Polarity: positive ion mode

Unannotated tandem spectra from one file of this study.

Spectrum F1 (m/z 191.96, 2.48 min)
127.99; 12 / 145.96; 31 / 159.95; 10 / 163.97; 366 / 173.95; 16 / 177.96; 31 / 191.96; 999
